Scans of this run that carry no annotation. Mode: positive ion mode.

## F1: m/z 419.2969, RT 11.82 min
417.3887 39
417.2989 100
417.2506 66
407.0466 49
404.2725 38
399.2140 43
376.2422 42
373.1677 45
371.2392 38
360.2587 44
359.1262 39
358.3345 44
343.1825 41
331.2238 38
329.2492 38
325.2131 60
323.1918 49
321.0734 43
317.1340 48
305.1767 40
293.1310 75
289.2122 39
277.1433 42
248.1697 40
236.0980 40
231.1393 41
231.1030 47
217.0802 42
217.0450 41
215.0965 65
193.0850 40
158.9705 44
139.0673 42
125.0179 42
123.1180 54
93.0698 40

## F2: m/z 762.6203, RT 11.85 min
760.5846 22
759.5671 28
729.4730 19
663.4527 16
658.6238 17
650.4894 16
649.3093 17
591.3865 20
524.2022 18
523.6004 41
522.5950 64
508.5857 18
493.3230 18
493.1992 17
473.3269 19
430.9041 21
421.9105 17
420.8891 30
381.2169 20
379.1678 16
365.1306 17
354.8890 16
352.9239 19
335.9947 17
321.3384 20
318.7995 17
294.9344 25
275.1680 19
268.7283 28
247.8320 25
243.1635 21
226.9487 100
206.8524 21
195.2015 16
193.0813 18
185.1590 17

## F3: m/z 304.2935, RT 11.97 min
302.2490 77
302.1663 100
290.2617 58
288.1529 69
285.0126 64
268.2068 92
262.2311 59
261.1782 58
261.1139 53
247.1793 73
247.0823 67
241.1520 55
240.1701 59
235.1219 66
231.1387 67
227.1617 72
226.1631 73
213.2463 58
212.1577 55
211.1414 56
209.1102 86
208.1385 70
207.1003 61
204.1720 55
190.1474 61
186.1298 78
146.0989 69
137.0557 58

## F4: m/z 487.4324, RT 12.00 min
485.3948 100
485.3219 34
485.2936 81
429.3295 42
421.2175 33
418.3548 33
405.1965 40
401.4152 35
401.3514 37
401.3195 41
401.2437 34
399.3097 53
388.4184 37
358.2169 41
335.1768 34
327.1714 38
324.3370 43
323.1767 37
319.2172 37
311.2942 36
307.1363 41
299.1108 33
295.2166 33
289.0997 37
245.1619 46
241.0964 44
234.1198 46
223.0913 40
208.1357 39
193.0820 41
172.1145 37
161.0972 41
158.9657 34
137.0604 52
123.0801 34
107.0865 33

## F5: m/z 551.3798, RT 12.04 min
549.3741 45
549.3221 58
549.2588 59
548.4436 39
547.8211 39
534.5608 33
525.2547 35
493.5608 48
492.5513 100
491.2071 36
487.3348 40
483.3076 36
465.5303 57
464.5176 40
450.5147 33
413.2630 32
407.2722 33
397.2406 36
382.3909 34
328.1671 36
325.2064 36
310.1307 33
291.7773 33
267.2258 35
257.1230 36
256.2747 42
254.2872 70
240.2685 50
213.0932 35
207.1327 33
199.0997 49
150.9312 41
137.0586 36
123.0409 36
109.1025 36
95.0873 36

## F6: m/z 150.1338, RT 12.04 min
135.1032 55
134.0974 66
134.0773 34
133.0761 100
130.0619 28
122.0868 17
121.0844 12
120.0784 29
120.0610 36
119.0642 20
118.0543 34
107.0746 66
106.0616 32
103.0577 41
94.0730 36

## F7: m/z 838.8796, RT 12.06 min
778.5478 16
733.4799 14
725.7167 17
679.5222 17
634.9018 16
583.2418 14
566.8602 22
523.6034 21
522.6005 53
502.9061 13
498.9141 24
454.5110 14
432.9365 15
431.9296 13
430.9200 100
403.2550 13
398.2148 15
393.2339 21
362.9296 76
344.2250 17
341.2918 14
335.1351 16
320.2306 17
309.1338 13
294.9386 35
273.1288 16
271.1390 14
238.1222 13
226.9521 74
217.0814 16
191.0695 16
186.1304 16
168.8234 14
148.0481 14
135.1158 15
94.0638 13

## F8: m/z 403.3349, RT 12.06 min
401.3058 97
401.2186 56
394.6718 54
365.3712 74
347.2227 50
347.1896 63
344.2287 55
333.1704 55
331.2151 47
329.2005 100
302.8668 58
291.1600 54
288.2837 51
285.1561 53
277.1467 69
273.1617 50
267.1196 49
249.1913 46
249.1567 76
249.1248 49
248.1241 47
223.0991 58
218.1913 49
218.1237 60
210.9089 55
193.0857 55
178.1528 67
165.0534 68
158.9634 50
152.0808 47
149.0597 53
132.9910 46
132.0768 58
124.0702 56
123.1189 54
93.0626 51

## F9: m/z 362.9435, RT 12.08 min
361.2713 100
361.2172 57
361.1438 21
356.1243 13
343.1547 13
337.9573 15
330.3279 13
326.3103 14
320.2267 14
316.0377 13
314.3062 13
305.1852 16
303.1877 14
297.1781 12
295.1503 13
288.2733 15
275.1652 12
251.1239 20
251.0924 15
249.2193 12
229.0090 13
226.9722 12
226.9498 24
225.1131 12
205.0789 13
193.0941 13
177.0890 13
162.9961 12
161.0252 12
158.9636 83
153.0468 12
150.1307 18
143.0678 13
123.0303 13
107.0852 13
50.0013 13

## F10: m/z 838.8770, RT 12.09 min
837.0593 13
835.6224 18
769.6260 14
685.5379 14
685.4597 14
566.8943 33
522.6027 34
498.9006 27
497.5637 12
461.3747 14
461.3063 16
447.3911 14
431.9419 14
431.9152 21
430.9146 100
391.2074 13
373.2618 12
362.9288 58
345.1929 13
343.2948 15
311.1139 14
307.1577 12
294.9422 26
291.2345 14
271.1585 12
267.1421 12
267.0933 14
265.1192 13
257.0759 16
249.2633 13
226.9509 92
224.1049 14
173.0885 12
158.9601 21
157.1017 13
123.0854 18

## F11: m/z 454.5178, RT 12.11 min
452.4802 95
452.3704 34
437.4865 82
436.4888 87
399.2379 36
382.2423 40
372.1687 35
349.2003 43
307.1545 40
279.1667 34
261.1435 41
258.2725 68
257.2758 46
255.2970 44
255.1094 37
254.2829 60
242.2479 36
230.2475 55
226.9590 36
226.2526 100
225.1538 43
221.1075 35
207.0952 37
191.0685 35
181.1611 33
180.9763 34
177.1014 40
169.0423 40
165.1573 39
165.1215 39
142.0903 36
136.1140 36
133.0936 34
130.1730 36
125.0980 40
123.1224 37

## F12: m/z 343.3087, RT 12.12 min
341.7986 70
341.4017 53
341.2910 59
341.2016 87
341.0950 58
340.7863 54
334.7726 68
327.2802 58
318.2621 65
314.2871 53
302.2861 53
298.2481 57
289.1121 70
288.2652 57
286.2378 58
286.1974 53
284.1538 66
277.1749 75
268.2962 59
268.1981 75
260.2341 56
256.1628 52
255.1539 66
254.1883 59
252.0983 66
231.0667 54
230.1871 56
211.1072 84
205.0893 62
184.1116 100
183.0654 53
172.1097 53
163.0640 61
162.1325 59
123.1158 61
113.0533 54

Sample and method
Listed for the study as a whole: Acropora, Porites
Instrument: maXis
Preparation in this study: Tissue discs extracted in 70% methanol/30% water; Bruker maXis qTOF, water-acetonitrile gradient with 0.1% formic acid, 0.5 ml/min, positive mode data-dependent MS/MS.
Method: maXis qTOF positive mode
Extract: 70% methanol
Setting: Starbuck island
Material: coral or algae tissue disc
Transect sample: D
Study: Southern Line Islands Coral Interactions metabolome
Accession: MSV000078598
